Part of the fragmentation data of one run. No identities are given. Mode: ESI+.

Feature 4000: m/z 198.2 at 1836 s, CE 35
# +++ (above 50% of base peak)
68.9, 82.9, 92.9, 96.9, 107.0, 120.9
# ++ (15-50%)
80.9, 94.8, 111.0, 114.0

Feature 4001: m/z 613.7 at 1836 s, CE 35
# +++ (above 50% of base peak)
306.3, 307.4, 308.3, 415.1, 455.1, 572.3, 577.1
# ++ (15-50%)
316.4, 409.3, 473.2

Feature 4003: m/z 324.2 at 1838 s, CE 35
# +++ (above 50% of base peak)
268.1
# + (below 15%)
212.0

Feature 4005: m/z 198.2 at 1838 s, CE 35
# +++ (above 50% of base peak)
80.8, 82.9, 96.9, 106.9
# ++ (15-50%)
68.9, 92.9, 94.9, 110.9, 114.0, 121.0

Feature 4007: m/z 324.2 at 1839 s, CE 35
# +++ (above 50% of base peak)
269.1
# ++ (15-50%)
268.1
# + (below 15%)
213.0, 306.7, 308.4

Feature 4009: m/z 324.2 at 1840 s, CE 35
# +++ (above 50% of base peak)
268.1
# + (below 15%)
212.0

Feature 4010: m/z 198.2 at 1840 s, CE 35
# +++ (above 50% of base peak)
80.9, 82.9, 94.9, 96.9, 107.0
# ++ (15-50%)
68.9, 100.0, 110.9, 121.0, 180.1

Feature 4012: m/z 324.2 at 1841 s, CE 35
# +++ (above 50% of base peak)
269.1
# ++ (15-50%)
268.2
# + (below 15%)
212.0, 212.9, 283.9, 307.3

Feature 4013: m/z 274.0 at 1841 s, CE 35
# +++ (above 50% of base peak)
177.1, 256.0
# ++ (15-50%)
123.0, 147.2, 150.0, 163.0, 189.3, 203.0, 232.9, 255.1

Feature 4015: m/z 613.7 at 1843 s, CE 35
# +++ (above 50% of base peak)
307.5
# ++ (15-50%)
309.3, 415.5, 568.5, 596.5, 605.2
# + (below 15%)
264.8, 305.1, 396.0, 613.4

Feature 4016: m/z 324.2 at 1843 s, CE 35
# +++ (above 50% of base peak)
269.1
# ++ (15-50%)
268.1
# + (below 15%)
213.0, 307.1, 308.4

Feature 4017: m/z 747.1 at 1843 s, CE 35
# +++ (above 50% of base peak)
562.6, 605.4
# ++ (15-50%)
329.4, 365.1, 475.0, 547.3, 588.2, 629.9, 723.2, 747.2

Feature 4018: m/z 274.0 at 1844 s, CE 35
# +++ (above 50% of base peak)
135.2, 149.1, 163.1, 177.2, 203.2, 217.1, 231.1, 232.9, 255.2, 256.0

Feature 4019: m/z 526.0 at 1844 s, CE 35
# +++ (above 50% of base peak)
367.2, 508.7
# ++ (15-50%)
228.3, 237.0, 346.0, 386.1, 484.8, 489.8, 510.7, 525.7

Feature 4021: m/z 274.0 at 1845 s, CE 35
# +++ (above 50% of base peak)
109.0, 149.2, 163.0, 189.1, 217.2, 256.2
# ++ (15-50%)
123.0, 176.3, 203.3, 232.7

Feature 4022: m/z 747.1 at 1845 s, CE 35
# +++ (above 50% of base peak)
281.3, 353.1, 437.3, 493.0, 504.2, 728.6, 747.4
# ++ (15-50%)
547.3

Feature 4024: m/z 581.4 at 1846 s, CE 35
# +++ (above 50% of base peak)
338.4, 395.3, 563.0
# ++ (15-50%)
248.6, 255.2, 367.2, 535.1, 536.1, 554.8, 564.5

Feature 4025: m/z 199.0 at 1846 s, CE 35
# +++ (above 50% of base peak)
81.0, 83.0, 96.8, 107.0, 111.0, 157.8, 180.9
# ++ (15-50%)
92.9, 94.8, 121.0

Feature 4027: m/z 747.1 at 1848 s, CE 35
# +++ (above 50% of base peak)
704.8, 747.3
# ++ (15-50%)
264.9, 366.8, 424.9, 485.4, 493.6, 588.6, 710.4, 728.6

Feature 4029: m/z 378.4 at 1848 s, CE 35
# +++ (above 50% of base peak)
333.1
# + (below 15%)
192.9, 198.9, 238.1, 307.4, 308.4, 332.5, 337.1, 360.6, 361.4

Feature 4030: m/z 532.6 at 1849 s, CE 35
# +++ (above 50% of base peak)
282.4
# ++ (15-50%)
436.0, 497.0, 514.6, 515.4
# + (below 15%)
283.5, 298.2, 307.7, 485.9, 532.4

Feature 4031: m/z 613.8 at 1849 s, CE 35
# +++ (above 50% of base peak)
306.5, 307.4, 309.3, 455.2, 595.4
# ++ (15-50%)
207.5, 221.3, 259.3, 559.6, 568.3

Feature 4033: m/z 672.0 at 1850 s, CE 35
# +++ (above 50% of base peak)
402.2, 656.9
# ++ (15-50%)
281.2, 353.2, 513.0, 519.4, 540.9, 570.5, 630.8, 636.7

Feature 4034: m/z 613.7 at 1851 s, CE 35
# +++ (above 50% of base peak)
307.4, 595.8
# ++ (15-50%)
265.3, 305.7, 306.4, 309.4, 397.2, 415.3, 455.6, 613.7

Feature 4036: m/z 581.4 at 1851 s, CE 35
# +++ (above 50% of base peak)
395.2, 535.6, 543.7
# ++ (15-50%)
283.3, 336.1, 337.4, 522.7, 540.1, 563.4, 572.9

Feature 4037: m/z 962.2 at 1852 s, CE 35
# +++ (above 50% of base peak)
733.6
# ++ (15-50%)
851.0, 944.5

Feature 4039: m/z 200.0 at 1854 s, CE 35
# +++ (above 50% of base peak)
158.9
# + (below 15%)
97.9, 182.0

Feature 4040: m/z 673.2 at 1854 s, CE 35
# +++ (above 50% of base peak)
356.2, 366.5, 654.8, 655.6, 656.6, 671.6
# ++ (15-50%)
327.3, 335.2, 611.1, 666.7

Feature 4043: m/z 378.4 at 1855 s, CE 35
# +++ (above 50% of base peak)
333.2
# ++ (15-50%)
332.5, 360.9
# + (below 15%)
144.7, 193.0, 306.8, 307.5, 308.3, 314.9, 336.8

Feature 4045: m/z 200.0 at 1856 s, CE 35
# +++ (above 50% of base peak)
158.9
# + (below 15%)
181.8

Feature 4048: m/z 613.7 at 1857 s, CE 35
# +++ (above 50% of base peak)
307.6, 613.4
# ++ (15-50%)
285.2, 309.3, 349.2, 369.0, 429.0, 567.7, 595.5, 596.4

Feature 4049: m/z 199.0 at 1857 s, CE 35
# +++ (above 50% of base peak)
80.9, 82.9, 96.9, 110.9, 157.8, 181.1
# ++ (15-50%)
92.8, 94.9, 99.9, 107.0

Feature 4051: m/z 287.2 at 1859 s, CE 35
# +++ (above 50% of base peak)
269.2
# ++ (15-50%)
123.1, 149.0, 163.0, 171.1, 199.0, 225.0, 231.2, 245.9, 259.0

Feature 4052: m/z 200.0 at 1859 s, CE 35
# +++ (above 50% of base peak)
158.8
# + (below 15%)
82.8, 84.0, 97.0, 181.9

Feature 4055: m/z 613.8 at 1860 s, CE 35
# +++ (above 50% of base peak)
307.3, 473.3
# ++ (15-50%)
226.1, 305.4, 308.5, 415.2, 427.5, 567.5, 590.3, 591.9

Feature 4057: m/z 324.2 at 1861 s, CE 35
# +++ (above 50% of base peak)
268.2
# + (below 15%)
212.1

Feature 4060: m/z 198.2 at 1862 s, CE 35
# +++ (above 50% of base peak)
80.8, 82.9, 97.0
# ++ (15-50%)
68.8, 93.0, 95.0, 107.0, 110.8, 114.0, 120.9

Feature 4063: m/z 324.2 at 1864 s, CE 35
# +++ (above 50% of base peak)
268.1
# + (below 15%)
212.0

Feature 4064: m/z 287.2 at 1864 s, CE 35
# +++ (above 50% of base peak)
269.1
# ++ (15-50%)
149.0, 245.7
# + (below 15%)
130.9, 162.9, 175.0, 199.0, 217.2, 227.1, 259.4

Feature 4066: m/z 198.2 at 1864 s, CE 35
# +++ (above 50% of base peak)
82.9, 96.9
# ++ (15-50%)
68.8, 80.8, 92.9, 94.9, 100.0, 107.0, 110.9, 121.0

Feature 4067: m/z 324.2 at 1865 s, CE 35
# +++ (above 50% of base peak)
269.2
# ++ (15-50%)
268.1
# + (below 15%)
213.1, 283.2, 307.0, 308.3

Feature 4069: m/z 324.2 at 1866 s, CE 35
# +++ (above 50% of base peak)
268.1
# + (below 15%)
212.0

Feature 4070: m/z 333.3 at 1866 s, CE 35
# +++ (above 50% of base peak)
192.9
# ++ (15-50%)
116.9, 198.7, 256.9, 314.8, 333.5
# + (below 15%)
140.9, 272.2, 287.2, 315.6

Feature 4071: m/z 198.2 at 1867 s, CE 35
# +++ (above 50% of base peak)
82.8, 96.9, 120.9
# ++ (15-50%)
68.9, 81.0, 92.9, 95.0, 106.9, 111.0, 128.0

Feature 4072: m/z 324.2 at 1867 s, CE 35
# +++ (above 50% of base peak)
269.1
# ++ (15-50%)
268.1
# + (below 15%)
213.1, 307.0

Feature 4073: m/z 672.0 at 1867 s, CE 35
# +++ (above 50% of base peak)
455.2, 663.6
# ++ (15-50%)
348.5, 397.3, 398.2, 473.1, 513.1, 613.1, 615.8, 653.0

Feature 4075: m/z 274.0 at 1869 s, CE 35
# +++ (above 50% of base peak)
163.1, 256.1
# ++ (15-50%)
149.0, 153.0, 177.1, 203.2, 211.0, 217.1, 242.0, 262.1

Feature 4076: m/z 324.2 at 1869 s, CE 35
# +++ (above 50% of base peak)
269.2
# ++ (15-50%)
268.2
# + (below 15%)
213.1, 307.2, 308.4

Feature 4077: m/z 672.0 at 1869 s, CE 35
# +++ (above 50% of base peak)
309.0, 382.4, 455.3, 523.3, 627.3, 628.7, 644.9, 653.8, 655.0
# ++ (15-50%)
367.5

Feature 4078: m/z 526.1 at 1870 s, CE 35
# +++ (above 50% of base peak)
323.1, 327.2, 367.0, 485.0
# ++ (15-50%)
177.0, 283.3, 360.9, 425.9, 503.4, 525.7

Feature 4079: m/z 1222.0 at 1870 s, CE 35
# +++ (above 50% of base peak)
1089.9
# ++ (15-50%)
878.0, 977.9, 989.9, 1090.9, 1221.9
# + (below 15%)
766.7, 890.1, 978.9, 990.8

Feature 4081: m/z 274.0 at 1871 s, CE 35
# +++ (above 50% of base peak)
203.2, 217.2, 256.0
# ++ (15-50%)
96.9, 163.1, 177.0, 191.1, 232.8, 245.1, 255.2

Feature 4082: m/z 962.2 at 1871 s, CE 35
# +++ (above 50% of base peak)
307.1, 941.9, 962.6

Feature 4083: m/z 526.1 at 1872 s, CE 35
# +++ (above 50% of base peak)
385.4, 507.8, 509.2
# ++ (15-50%)
177.2, 251.3, 264.9, 284.2, 437.2, 480.4, 505.0

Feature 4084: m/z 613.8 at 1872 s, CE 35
# +++ (above 50% of base peak)
307.3, 371.3, 455.2, 473.3
# ++ (15-50%)
329.6, 355.1, 515.9, 596.4, 597.4, 603.8

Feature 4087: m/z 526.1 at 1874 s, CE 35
# +++ (above 50% of base peak)
177.0, 289.3, 367.1, 471.0, 507.2, 509.0
# ++ (15-50%)
292.8, 327.3, 405.9, 438.7

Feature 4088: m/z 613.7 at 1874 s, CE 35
# +++ (above 50% of base peak)
175.1, 306.2, 307.2, 455.2, 497.0
# ++ (15-50%)
308.4, 309.3, 425.5, 476.7, 596.2

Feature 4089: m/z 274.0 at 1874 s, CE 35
# +++ (above 50% of base peak)
149.0, 189.1, 217.1, 256.1
# ++ (15-50%)
108.9, 149.9, 163.0, 175.6, 203.1, 255.0

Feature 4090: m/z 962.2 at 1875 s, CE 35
# +++ (above 50% of base peak)
679.1, 919.6
# ++ (15-50%)
835.7, 943.4

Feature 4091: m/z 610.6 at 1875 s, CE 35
# +++ (above 50% of base peak)
340.6, 353.2, 355.1, 495.5, 575.0, 592.1, 593.3, 601.8
# ++ (15-50%)
432.1, 594.3

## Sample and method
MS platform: LTQ-FT (Thermo Fisher Scientific)
Sample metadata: blank or medium control
Dataset: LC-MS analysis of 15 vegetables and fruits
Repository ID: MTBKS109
